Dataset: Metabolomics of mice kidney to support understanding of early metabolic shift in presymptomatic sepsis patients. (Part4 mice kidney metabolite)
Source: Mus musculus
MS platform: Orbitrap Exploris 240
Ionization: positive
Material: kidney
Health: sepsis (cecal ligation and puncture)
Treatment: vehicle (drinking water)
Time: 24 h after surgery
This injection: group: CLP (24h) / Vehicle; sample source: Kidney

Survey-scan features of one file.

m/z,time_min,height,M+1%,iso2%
326.378,9.20,4.4e5,-,-
790.866,9.20,4.0e5,-,-
745.773,9.20,3.8e5,-,-
747.457,9.20,3.5e5,-,-
792.147,9.20,3.4e5,-,-
834.393,9.21,2.1e6,21,-
788.205,9.21,2.1e6,-,-
886.228,9.21,1.4e6,-,-
291.253,9.21,1.2e6,-,-
789.148,9.21,8.8e5,-,-
886.665,9.21,8.0e5,-,-
710.384,9.21,7.4e5,-,-
835.334,9.21,7.2e5,-,-
710.486,9.21,7.1e5,-,-
787.705,9.21,6.5e5,-,-
886.105,9.21,6.4e5,-,-
335.279,9.21,5.3e5,-,-
887.604,9.21,5.2e5,-,-
308.280,9.21,5.2e5,-,-
745.511,9.21,5.1e5,-,-
711.930,9.21,5.0e5,-,-
746.985,9.21,4.8e5,-,-
711.881,9.21,4.6e5,-,-
789.481,9.21,4.3e5,-,-
742.664,9.21,3.8e5,-,-
838.741,9.21,3.6e5,-,-
834.275,9.22,2.1e6,-,-
273.185,9.22,1.3e6,-,-
675.558,9.22,9.7e5,-,-
710.334,9.22,8.5e5,-,-
709.085,9.22,8.2e5,-,-
945.177,9.22,8.0e5,103,-
945.310,9.22,7.1e5,-,-
749.453,9.22,6.9e5,-,-
747.615,9.22,6.8e5,61,-
712.080,9.22,5.3e5,-,-
791.091,9.22,5.3e5,-,-
889.661,9.22,4.3e5,-,-
887.542,9.22,4.2e5,-,-
748.666,9.22,3.4e5,-,-
709.286,9.24,2.0e6,-,-
834.511,9.24,1.7e6,61,-
834.099,9.24,1.6e6,-,-
834.451,9.24,1.6e6,31,-
746.826,9.24,1.4e6,-,-
747.826,9.24,1.1e6,49,-
945.442,9.24,9.4e5,-,-
675.462,9.24,8.9e5,69,-
710.584,9.24,8.7e5,-,-
835.625,9.24,7.1e5,-,-
749.244,9.24,6.3e5,-,-
711.980,9.24,6.2e5,-,-
791.035,9.24,5.7e5,-,-
786.982,9.24,5.3e5,-,-
887.729,9.24,5.3e5,-,-
751.926,9.24,5.1e5,-,-
790.424,9.24,5.1e5,-,-
711.832,9.24,4.9e5,-,-
835.862,9.24,4.7e5,-,-
746.931,9.24,4.7e5,-,-
676.604,9.24,4.3e5,-,-
837.738,9.24,3.8e5,-,-
787.594,9.24,3.8e5,-,-
748.038,9.24,3.7e5,-,-
709.235,9.25,2.3e6,46,-
709.185,9.25,2.0e6,22,-
709.385,9.25,2.0e6,-,-
787.760,9.25,1.8e6,69,-
886.353,9.25,1.7e6,16,-
834.039,9.25,1.6e6,-,-
709.536,9.25,1.0e6,-,-
712.032,9.25,7.6e5,50,-
749.296,9.25,7.2e5,-,-
790.315,9.25,7.1e5,103,-
710.435,9.25,6.9e5,-,-
749.401,9.25,6.7e5,-,-
788.981,9.25,6.1e5,157,-
745.560,9.25,6.1e5,-,-
790.369,9.25,6.0e5,-,-
749.664,9.25,6.0e5,-,-
747.931,9.25,6.0e5,-,-
789.204,9.25,5.8e5,53,85
793.476,9.25,5.3e5,-,-
747.982,9.25,5.2e5,-,-
675.366,9.25,5.0e5,-,-
751.611,9.25,4.4e5,-,-
837.328,9.25,4.2e5,-,-
946.644,9.25,4.0e5,114,-
886.790,9.25,3.6e5,-,-
748.455,9.25,3.5e5,-,-
834.216,9.26,2.8e6,14,-
746.616,9.26,2.8e6,-,-
746.510,9.26,2.8e6,-,-
834.157,9.26,2.3e6,-,-
834.334,9.26,2.2e6,-,-
787.871,9.26,2.2e6,-,-
787.816,9.26,2.0e6,139,-
359.243,9.26,1.8e6,-,-
886.479,9.26,1.7e6,-,-
746.352,9.26,1.6e6,-,-
